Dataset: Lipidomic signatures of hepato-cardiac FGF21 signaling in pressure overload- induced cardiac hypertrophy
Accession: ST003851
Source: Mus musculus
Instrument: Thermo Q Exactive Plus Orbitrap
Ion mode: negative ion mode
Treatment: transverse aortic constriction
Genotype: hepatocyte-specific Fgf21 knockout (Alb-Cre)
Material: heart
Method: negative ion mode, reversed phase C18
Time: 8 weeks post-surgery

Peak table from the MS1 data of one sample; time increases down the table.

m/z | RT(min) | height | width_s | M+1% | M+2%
333.0184 | 4.98 | 7.7e4 | 55 | - | -
501.0362 | 4.98 | 6.8e4 | 34 | - | -
423.0078 | 4.98 | 6.2e4 | 14 | - | -
565.0114 | 4.98 | 5.9e4 | 10 | - | -
212.9970 | 4.98 | 5.8e4 | 4 | - | -
523.0399 | 4.98 | 5.8e4 | 11 | - | -
230.9312 | 4.99 | 8.8e4 | 30 | - | -
742.6321 | 4.99 | 7.6e4 | 20 | - | -
174.8869 | 4.99 | 6.2e4 | 22 | - | -
679.0591 | 4.99 | 6.1e4 | 19 | - | -
264.9907 | 4.99 | 6.1e4 | 53 | - | -
192.8894 | 5.00 | 3.5e5 | 49 | - | -
159.8837 | 5.00 | 3.3e5 | 240 | - | -
236.9952 | 5.00 | 8.2e4 | 11 | - | -
245.0041 | 5.00 | 7.9e4 | 27 | - | -
909.4220 | 5.00 | 7.0e4 | 6 | - | -
419.0330 | 5.00 | 6.7e4 | 37 | - | -
159.0551 | 5.00 | 6.5e4 | 59 | - | -
533.0426 | 5.00 | 6.2e4 | 35 | - | -
341.8578 | 5.01 | 1.0e5 | 13 | - | -
180.8893 | 5.01 | 7.9e4 | 24 | - | -
597.0187 | 5.01 | 6.4e4 | 47 | - | -
340.8597 | 5.01 | 5.9e4 | 11 | - | -
762.6009 | 5.03 | 2.1e5 | 11 | - | -
806.5353 | 5.03 | 7.3e4 | 9 | - | -
577.0317 | 5.03 | 6.3e4 | 46 | - | -
269.0019 | 5.03 | 6.3e4 | 28 | - | -
349.0132 | 5.03 | 6.0e4 | 45 | - | -
707.0533 | 5.03 | 5.8e4 | 4 | - | -
271.0209 | 5.03 | 5.7e4 | 17 | - | -
279.1715 | 5.04 | 8.1e4 | 60 | - | -
401.0058 | 5.04 | 6.6e4 | 40 | - | -
719.4878 | 5.06 | 6.5e4 | 9 | - | -
228.9052 | 5.08 | 7.7e4 | 13 | - | -
212.9971 | 5.08 | 6.1e4 | 7 | - | -
359.8461 | 5.09 | 8.5e4 | 12 | - | -
251.1400 | 5.09 | 7.0e4 | 64 | - | -
815.5620 | 5.09 | 6.6e4 | 48 | - | -
349.8171 | 5.09 | 6.5e4 | 9 | - | -
259.9009 | 5.09 | 6.3e4 | 11 | - | -
358.8483 | 5.09 | 6.3e4 | 10 | - | -
276.9913 | 5.09 | 6.2e4 | 8 | - | -
230.9871 | 5.09 | 6.0e4 | 21 | - | -
332.8269 | 5.09 | 5.8e4 | 5 | - | -
389.0056 | 5.09 | 5.7e4 | 11 | - | -
242.8232 | 5.11 | 3.2e5 | 14 | - | -
183.9161 | 5.11 | 1.6e5 | 10 | - | -
816.5197 | 5.11 | 1.3e5 | 7 | 57 | 42
178.8576 | 5.11 | 1.2e5 | 8 | - | -
247.8922 | 5.11 | 9.5e4 | 7 | - | -
182.9183 | 5.11 | 7.8e4 | 10 | - | -
219.8748 | 5.11 | 7.1e4 | 6 | - | -
365.0246 | 5.11 | 6.3e4 | 52 | - | -
289.0116 | 5.11 | 6.1e4 | 67 | - | -
258.9007 | 5.12 | 2.4e5 | 14 | - | -
198.8635 | 5.12 | 1.8e5 | 14 | - | -
217.8776 | 5.12 | 1.7e5 | 9 | - | -
200.8504 | 5.12 | 1.4e5 | 10 | - | -
226.9086 | 5.12 | 9.1e4 | 11 | - | -
197.8557 | 5.12 | 7.7e4 | 10 | - | -
198.9034 | 5.14 | 2.8e5 | 9 | - | -
216.8531 | 5.14 | 1.4e5 | 11 | - | -
171.8842 | 5.14 | 1.0e5 | 9 | - | -
227.9065 | 5.14 | 9.8e4 | 10 | - | -
341.0041 | 5.14 | 9.6e4 | 73 | - | -
240.9111 | 5.14 | 8.8e4 | 10 | - | -
505.0117 | 5.14 | 5.8e4 | 22 | - | -
332.8559 | 5.17 | 1.4e5 | 26 | - | -
334.8555 | 5.19 | 3.6e5 | 13 | - | -
333.8565 | 5.19 | 2.9e5 | 12 | - | -
765.5767 | 5.19 | 1.1e5 | 6 | 59 | -
308.9980 | 5.19 | 6.2e4 | 13 | - | -
245.8242 | 5.20 | 2.9e5 | 14 | - | -
248.8256 | 5.20 | 2.8e5 | 14 | - | -
335.8566 | 5.20 | 1.7e5 | 13 | - | -
832.5508 | 5.20 | 8.2e4 | 5 | - | -
265.0105 | 5.20 | 7.5e4 | 58 | - | -
215.8453 | 5.20 | 6.7e4 | 12 | - | -
176.8579 | 5.20 | 6.0e4 | 17 | - | -
262.9950 | 5.21 | 7.3e4 | 37 | - | -
924.5772 | 5.21 | 6.8e4 | 4 | 69 | -
423.0080 | 5.21 | 6.0e4 | 25 | - | -
302.8652 | 5.21 | 6.0e4 | 25 | - | -
1271.7476 | 5.21 | 5.7e4 | 6 | - | -
769.5031 | 5.22 | 2.7e5 | 7 | 37 | -
330.8575 | 5.22 | 2.4e5 | 12 | - | -
161.9123 | 5.22 | 1.3e5 | 11 | - | -
304.8660 | 5.22 | 1.1e5 | 13 | - | -
210.8476 | 5.22 | 8.8e4 | 13 | - | -
808.5511 | 5.22 | 8.3e4 | 15 | - | -
777.4724 | 5.22 | 8.2e4 | 6 | - | -
295.0011 | 5.22 | 5.9e4 | 13 | - | -
176.0706 | 5.22 | 5.8e4 | 42 | - | -
207.8777 | 5.24 | 1.4e5 | 16 | - | -
764.5240 | 5.24 | 1.0e5 | 12 | - | -
201.8790 | 5.24 | 9.5e4 | 9 | - | -
205.8769 | 5.24 | 9.2e4 | 16 | - | -
319.0022 | 5.24 | 6.7e4 | 8 | - | -
363.0094 | 5.24 | 6.3e4 | 6 | - | -
599.0349 | 5.24 | 6.2e4 | 23 | - | -
575.0528 | 5.24 | 5.8e4 | 22 | - | -
934.4397 | 5.25 | 2.3e5 | 8 | - | -
920.4400 | 5.25 | 1.3e5 | 6 | 56 | -
180.8548 | 5.25 | 1.3e5 | 5 | - | -
181.8561 | 5.25 | 8.6e4 | 6 | - | -
214.8456 | 5.25 | 8.0e4 | 8 | - | -
487.0206 | 5.25 | 6.6e4 | 92 | - | -
309.1745 | 5.25 | 5.8e4 | 45 | - | -
177.8588 | 5.27 | 3.7e5 | 7 | - | -
174.8597 | 5.27 | 3.3e5 | 7 | - | -
966.3912 | 5.27 | 2.4e5 | 4 | 33 | -
179.8590 | 5.27 | 2.1e5 | 7 | - | -
182.8604 | 5.27 | 2.1e5 | 7 | - | -
206.8499 | 5.27 | 1.6e5 | 7 | - | -
854.4956 | 5.27 | 1.5e5 | 8 | 67 | -
179.8559 | 5.27 | 1.3e5 | 6 | - | -
211.8492 | 5.27 | 1.2e5 | 7 | - | -
709.6472 | 5.27 | 1.1e5 | 8 | - | -
204.8781 | 5.27 | 1.1e5 | 10 | - | -
884.4400 | 5.27 | 1.0e5 | 5 | - | -
208.8482 | 5.27 | 1.0e5 | 7 | - | -
509.0437 | 5.27 | 7.9e4 | 5 | - | -
184.8576 | 5.27 | 7.3e4 | 5 | - | -
515.0149 | 5.27 | 7.2e4 | 27 | - | -
583.0397 | 5.27 | 6.3e4 | 38 | - | -
495.0287 | 5.27 | 6.1e4 | 31 | - | -
637.0331 | 5.27 | 6.0e4 | 11 | - | -
513.0191 | 5.27 | 5.9e4 | 29 | - | -
569.0445 | 5.27 | 5.7e4 | 14 | - | -
212.8486 | 5.29 | 3.0e5 | 7 | - | -
210.8478 | 5.29 | 2.5e5 | 5 | - | -
958.3898 | 5.29 | 2.4e5 | 4 | 47 | 72
473.2827 | 5.29 | 2.0e5 | 10 | 43 | -
182.8555 | 5.29 | 1.9e5 | 6 | - | -
209.8490 | 5.29 | 1.8e5 | 7 | - | -
176.8583 | 5.29 | 1.8e5 | 6 | - | -
725.6418 | 5.29 | 1.8e5 | 9 | 46 | -
730.6189 | 5.29 | 1.7e5 | 12 | 44 | -
214.8507 | 5.29 | 1.3e5 | 8 | - | -
902.4279 | 5.29 | 1.2e5 | 4 | - | -
267.0063 | 5.29 | 7.3e4 | 29 | - | -
453.0180 | 5.29 | 6.7e4 | 22 | - | -
609.0382 | 5.29 | 6.7e4 | 38 | - | -
431.0159 | 5.29 | 6.6e4 | 35 | - | -
543.0466 | 5.29 | 6.6e4 | 28 | - | -
381.0198 | 5.29 | 6.5e4 | 23 | - | -
445.0318 | 5.29 | 6.4e4 | 6 | - | -
379.0042 | 5.29 | 6.4e4 | 7 | - | -
211.8462 | 5.29 | 6.4e4 | 4 | - | -
543.0284 | 5.29 | 6.3e4 | 9 | - | -
525.0190 | 5.29 | 6.0e4 | 11 | - | -
284.9969 | 5.29 | 5.9e4 | 56 | - | -
541.0503 | 5.29 | 5.9e4 | 18 | - | -
883.5345 | 5.30 | 2.5e5 | 6 | 63 | -
186.9978 | 5.30 | 1.2e5 | 89 | - | -
230.9882 | 5.30 | 8.3e4 | 26 | - | -
300.9918 | 5.30 | 7.9e4 | 51 | - | -
701.5843 | 5.30 | 7.5e4 | 9 | - | -
925.4086 | 5.30 | 7.4e4 | 9 | - | -
203.8773 | 5.30 | 6.9e4 | 16 | - | -
367.0034 | 5.30 | 6.5e4 | 4 | - | -
559.0408 | 5.30 | 6.0e4 | 19 | - | -
527.0349 | 5.30 | 5.7e4 | 12 | - | -
834.5666 | 5.31 | 1.8e5 | 13 | - | -
839.6195 | 5.31 | 1.5e5 | 51 | - | -
952.4284 | 5.31 | 6.4e4 | 9 | - | -
224.9950 | 5.31 | 6.3e4 | 66 | - | -
397.0309 | 5.31 | 6.1e4 | 22 | - | -
299.0161 | 5.31 | 6.0e4 | 7 | - | -
431.0327 | 5.31 | 5.7e4 | 14 | - | -
161.8843 | 5.32 | 3.6e5 | 6 | - | -
763.6042 | 5.32 | 1.1e5 | 11 | - | -
964.5384 | 5.32 | 1.0e5 | 8 | 62 | -
744.4984 | 5.32 | 8.5e4 | 8 | - | -
795.5186 | 5.32 | 7.5e4 | 7 | 58 | -
998.4919 | 5.32 | 6.1e4 | 8 | - | -
219.1132 | 5.34 | 1.2e5 | 75 | - | -
180.9883 | 5.34 | 9.3e4 | 79 | - | -
511.0398 | 5.34 | 6.7e4 | 64 | - | -
557.0255 | 5.34 | 6.2e4 | 12 | - | -
860.5910 | 5.35 | 3.1e5 | 50 | - | -
999.4914 | 5.35 | 1.1e5 | 7 | 50 | -
867.5511 | 5.35 | 9.5e4 | 8 | - | -
229.0089 | 5.35 | 8.6e4 | 45 | - | -
305.0030 | 5.35 | 5.9e4 | 11 | - | -
835.5699 | 5.37 | 1.0e5 | 10 | - | -
214.9930 | 5.37 | 8.3e4 | 43 | - | -
686.4772 | 5.37 | 5.9e4 | 6 | - | -
859.5352 | 5.39 | 1.3e5 | 7 | 50 | -
763.5613 | 5.40 | 3.0e5 | 6 | 36 | -
509.0243 | 5.40 | 5.9e4 | 15 | - | -
778.5693 | 5.42 | 1.3e5 | 5 | 53 | -
201.8581 | 5.43 | 3.6e5 | 10 | - | -
258.9008 | 5.43 | 2.5e5 | 9 | - | -
198.9034 | 5.43 | 2.1e5 | 8 | - | -
243.9057 | 5.43 | 2.0e5 | 9 | - | -
198.8635 | 5.43 | 1.9e5 | 9 | - | -
216.8531 | 5.43 | 1.5e5 | 10 | - | -
171.8842 | 5.43 | 1.1e5 | 6 | - | -
150.8882 | 5.43 | 9.2e4 | 20 | - | -
892.5478 | 5.43 | 8.7e4 | 4 | - | -
274.8960 | 5.43 | 8.2e4 | 9 | - | -
176.8582 | 5.43 | 6.7e4 | 24 | - | -
177.9074 | 5.43 | 6.4e4 | 8 | - | -
190.8583 | 5.43 | 6.2e4 | 4 | - | -
293.1793 | 5.43 | 5.9e4 | 5 | - | -
241.8251 | 5.43 | 5.7e4 | 25 | - | -
217.8776 | 5.45 | 1.5e5 | 8 | - | -
845.4286 | 5.45 | 1.3e5 | 7 | 57 | -
240.9111 | 5.45 | 8.5e4 | 8 | - | -
247.8922 | 5.45 | 8.0e4 | 7 | - | -
259.9009 | 5.45 | 6.9e4 | 11 | - | -
848.4270 | 5.45 | 6.1e4 | 5 | - | -
178.8577 | 5.46 | 1.2e5 | 11 | - | -
776.5244 | 5.46 | 7.4e4 | 5 | - | -
790.5399 | 5.48 | 1.8e5 | 7 | 45 | -
226.9943 | 5.48 | 9.0e4 | 88 | - | -
212.9972 | 5.48 | 7.2e4 | 23 | - | -
823.6250 | 5.49 | 6.7e4 | 31 | - | -
503.0155 | 5.49 | 5.9e4 | 28 | - | -
840.6223 | 5.50 | 9.3e4 | 50 | - | -
156.0653 | 5.50 | 7.9e4 | 56 | - | -
235.1448 | 5.50 | 7.0e4 | 66 | - | -
527.0150 | 5.50 | 6.2e4 | 9 | - | -
293.1786 | 5.50 | 6.0e4 | 4 | - | -
871.5351 | 5.51 | 3.7e5 | 6 | 44 | 16
975.4910 | 5.51 | 2.0e5 | 8 | - | -
974.4920 | 5.51 | 1.2e5 | 8 | - | -
894.5494 | 5.51 | 9.8e4 | 8 | - | -
228.9052 | 5.51 | 8.6e4 | 30 | - | -
885.5506 | 5.51 | 8.0e4 | 6 | - | -
455.0143 | 5.51 | 7.0e4 | 42 | - | -
816.5338 | 5.53 | 1.1e5 | 9 | 69 | -
742.6326 | 5.53 | 6.2e4 | 32 | - | -
397.0115 | 5.53 | 5.8e4 | 15 | - | -
843.5517 | 5.55 | 2.3e5 | 8 | 42 | -
766.5403 | 5.55 | 1.5e5 | 8 | 63 | -
976.4917 | 5.55 | 1.2e5 | 10 | 42 | -
182.9183 | 5.55 | 8.8e4 | 24 | - | -
368.9996 | 5.55 | 7.6e4 | 53 | - | -
321.0180 | 5.55 | 7.1e4 | 40 | - | -
836.5238 | 5.55 | 7.0e4 | 5 | - | -
367.0038 | 5.55 | 6.9e4 | 16 | - | -
358.8484 | 5.55 | 6.7e4 | 10 | - | -
773.5256 | 5.56 | 8.2e4 | 6 | - | -
308.9980 | 5.56 | 6.1e4 | 34 | - | -
844.5960 | 5.57 | 2.5e5 | 42 | 38 | -
712.4931 | 5.57 | 2.4e5 | 7 | 48 | -
940.5386 | 5.57 | 1.9e5 | 9 | 59 | 26
796.5144 | 5.57 | 1.4e5 | 7 | 51 | -
808.5147 | 5.58 | 8.9e4 | 8 | - | -
257.0050 | 5.58 | 6.4e4 | 79 | - | -
720.4985 | 5.58 | 6.2e4 | 4 | - | -
152.9956 | 5.59 | 5.8e4 | 72 | - | -
359.8460 | 5.60 | 9.3e4 | 20 | - | -
332.8560 | 5.61 | 1.7e5 | 13 | - | -
330.8575 | 5.63 | 2.5e5 | 8 | - | -
183.9162 | 5.63 | 1.7e5 | 15 | - | -
304.8660 | 5.63 | 1.1e5 | 11 | - | -
202.8563 | 5.63 | 9.9e4 | 12 | - | -
376.8362 | 5.63 | 8.4e4 | 13 | - | -
832.5508 | 5.63 | 8.3e4 | 11 | - | -
910.4396 | 5.63 | 6.7e4 | 6 | - | -
298.9961 | 5.63 | 6.1e4 | 15 | - | -
183.8551 | 5.63 | 5.8e4 | 17 | - | -
178.8576 | 5.65 | 1.3e5 | 6 | - | -
911.4380 | 5.65 | 8.9e4 | 7 | - | -
201.8791 | 5.65 | 7.9e4 | 12 | - | -
349.8171 | 5.65 | 7.4e4 | 15 | - | -
776.5239 | 5.66 | 1.1e5 | 4 | 70 | -
453.0184 | 5.66 | 6.1e4 | 7 | - | -
203.8774 | 5.66 | 5.7e4 | 12 | - | -
334.8556 | 5.68 | 3.1e5 | 13 | - | -
198.8635 | 5.68 | 1.9e5 | 13 | - | -
230.9879 | 5.68 | 7.3e4 | 11 | - | -
519.0267 | 5.68 | 6.3e4 | 33 | - | -
279.0063 | 5.68 | 6.0e4 | 67 | - | -
209.8798 | 5.68 | 5.9e4 | 14 | - | -
198.9034 | 5.69 | 3.4e5 | 13 | - | -
326.1881 | 5.69 | 2.3e5 | 45 | - | -
217.8776 | 5.69 | 2.0e5 | 11 | - | -
338.8580 | 5.69 | 1.8e5 | 13 | - | -
241.8251 | 5.69 | 8.7e4 | 10 | - | -
787.5398 | 5.69 | 7.5e4 | 6 | - | -
259.9010 | 5.69 | 6.5e4 | 12 | - | -
363.0093 | 5.69 | 6.0e4 | 13 | - | -
822.5304 | 5.70 | 1.9e5 | 10 | 51 | -
227.9065 | 5.70 | 1.3e5 | 13 | - | -
926.5928 | 5.70 | 1.1e5 | 6 | 69 | -
215.8453 | 5.70 | 8.2e4 | 26 | - | -
197.8557 | 5.70 | 7.5e4 | 11 | - | -
293.1797 | 5.70 | 7.0e4 | 15 | - | -
247.8922 | 5.70 | 6.9e4 | 12 | - | -
206.8783 | 5.70 | 6.4e4 | 10 | - | -
184.8629 | 5.70 | 5.9e4 | 12 | - | -
847.5347 | 5.72 | 1.3e5 | 8 | 47 | -
245.8242 | 5.73 | 3.3e5 | 13 | - | -
258.9008 | 5.73 | 2.9e5 | 13 | - | -
335.8567 | 5.73 | 2.0e5 | 14 | - | -
207.8777 | 5.73 | 1.4e5 | 13 | - | -
861.5925 | 5.73 | 1.3e5 | 50 | - | -
171.8842 | 5.73 | 1.2e5 | 11 | - | -
247.8237 | 5.73 | 1.1e5 | 12 | - | -
301.8663 | 5.73 | 8.5e4 | 14 | - | -
937.4544 | 5.73 | 7.8e4 | 7 | - | -
356.9993 | 5.73 | 6.8e4 | 61 | - | -
302.8652 | 5.73 | 6.7e4 | 14 | - | -
248.8256 | 5.75 | 3.2e5 | 13 | - | -
333.8566 | 5.75 | 3.0e5 | 13 | - | -
330.8576 | 5.75 | 2.4e5 | 4 | - | -
216.8531 | 5.75 | 1.7e5 | 15 | - | -
212.9101 | 5.75 | 1.6e5 | 29 | - | -
200.8504 | 5.75 | 1.4e5 | 13 | - | -
240.9111 | 5.75 | 9.2e4 | 14 | - | -
491.3416 | 5.75 | 7.9e4 | 6 | - | -
820.5508 | 5.76 | 1.4e5 | 6 | 62 | -
866.5929 | 5.76 | 1.4e5 | 6 | 54 | -
226.9086 | 5.76 | 1.1e5 | 27 | - | -
274.8960 | 5.76 | 6.7e4 | 13 | - | -
219.8747 | 5.76 | 6.5e4 | 11 | - | -
733.5031 | 5.77 | 1.0e5 | 8 | 37 | -
166.0861 | 5.77 | 8.2e4 | 100 | - | -
903.5960 | 5.77 | 6.8e4 | 6 | - | -
838.5615 | 5.79 | 3.1e5 | 10 | 62 | -
342.8555 | 5.79 | 1.3e5 | 24 | - | -
579.0278 | 5.79 | 7.2e4 | 64 | - | -
218.1292 | 5.79 | 7.2e4 | 81 | - | -
245.0041 | 5.79 | 6.6e4 | 27 | - | -
295.0012 | 5.79 | 6.3e4 | 7 | - | -
537.3293 | 5.80 | 1.5e5 | 3 | - | -
543.0467 | 5.80 | 6.7e4 | 27 | - | -
998.4911 | 5.82 | 2.0e5 | 19 | - | -
204.9885 | 5.82 | 7.9e4 | 15 | - | -
205.0085 | 5.82 | 7.0e4 | 60 | - | -
391.0018 | 5.82 | 6.2e4 | 4 | - | -
192.9278 | 5.82 | 5.8e4 | 12 | - | -
657.0567 | 5.82 | 5.8e4 | 20 | - | -
367.0204 | 5.82 | 5.7e4 | 9 | - | -
729.4714 | 5.83 | 1.5e5 | 3 | 53 | -
230.9311 | 5.83 | 8.8e4 | 48 | - | -
230.9879 | 5.83 | 6.4e4 | 12 | - | -
385.0311 | 5.83 | 6.0e4 | 6 | - | -
730.6190 | 5.84 | 3.2e5 | 9 | - | -
687.5464 | 5.84 | 1.7e5 | 6 | 65 | -
687.5340 | 5.84 | 1.3e5 | 5 | - | -
233.9302 | 5.84 | 1.0e5 | 34 | - | -
709.6469 | 5.84 | 1.0e5 | 5 | - | -
419.0328 | 5.84 | 8.2e4 | 23 | - | -
232.9295 | 5.84 | 6.5e4 | 34 | - | -
206.9416 | 5.86 | 3.3e5 | 37 | - | -
178.8872 | 5.86 | 1.9e5 | 14 | - | -
175.8876 | 5.86 | 1.4e5 | 15 | - | -
1001.4935 | 5.86 | 1.2e5 | 17 | - | -
250.9947 | 5.86 | 1.1e5 | 93 | - | -
694.4817 | 5.86 | 1.1e5 | 4 | - | -
597.0549 | 5.86 | 1.0e5 | 6 | - | -
369.0359 | 5.86 | 8.3e4 | 4 | - | -
238.9319 | 5.86 | 8.0e4 | 21 | - | -
157.8840 | 5.88 | 3.4e5 | 13 | - | -
203.9401 | 5.88 | 3.3e5 | 23 | - | -
236.9298 | 5.88 | 2.0e5 | 16 | - | -
243.0772 | 5.88 | 2.0e5 | 8 | - | -
180.8892 | 5.88 | 1.6e5 | 10 | - | -
273.0168 | 5.88 | 1.6e5 | 23 | - | -
180.9723 | 5.88 | 1.5e5 | 19 | - | -
235.1084 | 5.88 | 1.4e5 | 10 | - | -
726.6452 | 5.88 | 1.2e5 | 13 | - | -
339.0085 | 5.88 | 1.1e5 | 17 | - | -
301.0116 | 5.88 | 1.1e5 | 21 | - | -
154.9729 | 5.88 | 1.0e5 | 11 | - | -
200.9971 | 5.88 | 1.0e5 | 20 | - | -
447.0275 | 5.88 | 1.0e5 | 11 | - | -
209.0032 | 5.88 | 1.0e5 | 10 | - | -
219.0043 | 5.88 | 9.7e4 | 12 | - | -
289.0116 | 5.88 | 9.4e4 | 15 | - | -
792.5261 | 5.88 | 8.9e4 | 6 | - | -
353.0246 | 5.88 | 8.5e4 | 26 | - | -
533.0424 | 5.88 | 6.7e4 | 33 | - | -
160.8849 | 5.90 | 3.5e5 | 11 | - | -
221.8781 | 5.90 | 2.9e5 | 9 | - | -
224.8796 | 5.90 | 2.7e5 | 10 | - | -
218.8771 | 5.90 | 2.7e5 | 10 | - | -
291.0072 | 5.90 | 1.7e5 | 12 | - | -
258.0075 | 5.90 | 1.5e5 | 11 | - | -
712.4928 | 5.90 | 1.5e5 | 7 | - | -
710.6503 | 5.90 | 1.4e5 | 8 | - | -
323.0136 | 5.90 | 1.3e5 | 17 | - | -
919.5508 | 5.90 | 1.2e5 | 12 | - | -
351.0089 | 5.90 | 1.2e5 | 38 | - | -
192.9884 | 5.90 | 1.1e5 | 25 | - | -
479.0336 | 5.90 | 1.0e5 | 15 | - | -
800.5239 | 5.90 | 1.0e5 | 12 | - | -
197.0022 | 5.90 | 9.5e4 | 28 | - | -
469.0294 | 5.90 | 8.8e4 | 19 | - | -
174.8868 | 5.90 | 8.3e4 | 12 | - | -
206.9719 | 5.90 | 7.9e4 | 43 | - | -
577.0317 | 5.90 | 6.7e4 | 38 | - | -
307.0021 | 5.90 | 6.5e4 | 44 | - | -
535.0216 | 5.90 | 6.5e4 | 34 | - | -
231.0868 | 5.90 | 5.9e4 | 10 | - | -
